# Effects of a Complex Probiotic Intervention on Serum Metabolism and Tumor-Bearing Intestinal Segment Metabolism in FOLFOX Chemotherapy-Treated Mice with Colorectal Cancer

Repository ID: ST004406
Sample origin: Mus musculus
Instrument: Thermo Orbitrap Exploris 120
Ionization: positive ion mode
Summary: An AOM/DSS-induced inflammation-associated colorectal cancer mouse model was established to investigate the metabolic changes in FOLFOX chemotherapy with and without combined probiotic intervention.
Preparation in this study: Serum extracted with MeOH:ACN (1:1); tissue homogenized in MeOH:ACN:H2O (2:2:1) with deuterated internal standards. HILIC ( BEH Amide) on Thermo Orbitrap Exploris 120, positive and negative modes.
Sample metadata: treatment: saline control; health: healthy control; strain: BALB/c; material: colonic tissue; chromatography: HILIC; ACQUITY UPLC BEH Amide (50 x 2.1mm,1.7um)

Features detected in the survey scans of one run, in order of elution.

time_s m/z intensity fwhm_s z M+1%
204 811.800 2.5e5 3 - -
204 844.772 2.5e5 4 - -
204 654.829 1.6e6 5 - -
204 462.902 1.1e6 5 - -
204 484.885 1.1e6 5 - -
204 738.810 9.6e5 5 - -
204 528.849 8.1e5 7 - -
204 524.903 7.9e5 6 - -
204 544.880 7.3e5 7 - -
204 568.867 7.2e5 5 - -
204 552.810 6.8e5 5 - -
204 906.775 6.5e5 4 - -
204 614.811 6.2e5 5 - -
204 247.004 5.8e5 9 - -
204 798.831 5.5e5 5 - -
204 694.846 5.1e5 4 - -
204 714.851 5.0e5 5 - -
204 674.832 5.0e5 5 - -
204 411.010 4.6e5 5 - -
204 778.827 4.6e5 4 - -
204 1052.757 4.3e5 4 - -
204 358.892 4.3e5 4 - -
204 335.927 3.8e5 6 - -
204 692.867 3.7e5 3 - -
204 712.871 3.7e5 5 - -
204 966.796 3.5e5 4 - -
204 1136.742 3.3e5 4 - -
204 344.984 3.1e5 9 - -
204 904.797 3.1e5 4 - -
204 1050.780 2.5e5 4 - -
205 203.139 1.1e6 4 - -
205 530.829 7.6e5 5 - -
205 290.884 7.3e5 10 - -
205 252.928 5.4e5 6 - -
205 329.007 4.2e5 11 - -
205 359.888 3.8e5 9 - -
205 928.755 3.7e5 3 - -
205 736.832 3.7e5 5 - -
205 636.792 3.7e5 4 - -
205 332.895 3.2e5 10 - -
205 720.775 2.9e5 4 - -
206 162.095 1.7e6 5 - -
206 319.895 7.5e5 9 - -
206 250.892 6.7e5 11 - -
206 356.856 4.1e5 9 - -
206 351.996 3.8e5 5 - -
206 438.859 2.4e5 5 - -
206 204.123 1.3e6 13 - -
206 234.108 2.2e5 3 - -
207 144.102 2.2e6 4 1 9
207 437.896 1.1e6 3 - -
207 160.133 7.5e5 3 - -
207 453.927 6.3e5 3 - -
207 415.914 4.6e5 3 - -
207 210.133 4.4e5 9 - -
207 499.896 3.7e5 3 - -
207 645.878 3.2e5 3 - -
207 539.914 3.2e5 3 - -
207 583.878 3.1e5 3 - -
207 667.860 3.1e5 3 - -
207 174.148 3.1e5 3 - -
207 543.860 2.9e5 3 - -
207 186.149 2.6e5 6 - -
207 159.113 2.5e5 13 - -
207 537.935 2.4e5 3 - -
207 729.861 2.4e5 3 - -
207 284.009 2.3e5 3 - -
207 813.843 2.3e5 2 - -
207 187.108 2.9e6 3 - -
207 331.932 2.5e6 4 - -
207 120.003 1.6e6 3 - -
207 265.960 1.6e6 4 - -
207 118.061 1.5e6 10 - -
207 129.066 1.3e6 7 - -
207 307.970 1.2e6 4 - -
207 371.924 1.2e6 4 - -
207 347.963 1.1e6 4 - -
207 413.935 7.5e5 3 - -
207 182.092 6.2e5 5 - -
207 202.006 5.8e5 3 - -
207 288.203 5.3e5 3 - -
207 227.139 4.6e5 4 - -
207 241.999 4.3e5 3 - -
207 389.974 4.0e5 3 - -
207 477.889 4.0e5 3 - -
207 519.899 3.4e5 3 - -
207 159.996 3.2e5 3 - -
207 495.937 3.1e5 3 - -
207 477.914 2.8e5 3 - -
207 261.144 2.5e5 4 - -
207 225.968 2.4e5 3 - -
207 350.937 2.4e5 4 - -
207 246.156 2.3e5 9 - -
207 362.974 2.3e5 2 - -
208 133.074 7.9e5 8 - -
208 76.039 6.4e5 6 - -
208 227.114 4.3e5 13 - -
208 157.097 4.0e5 3 - -
208 332.193 2.9e5 3 - -
209 190.144 3.0e6 3 1 10
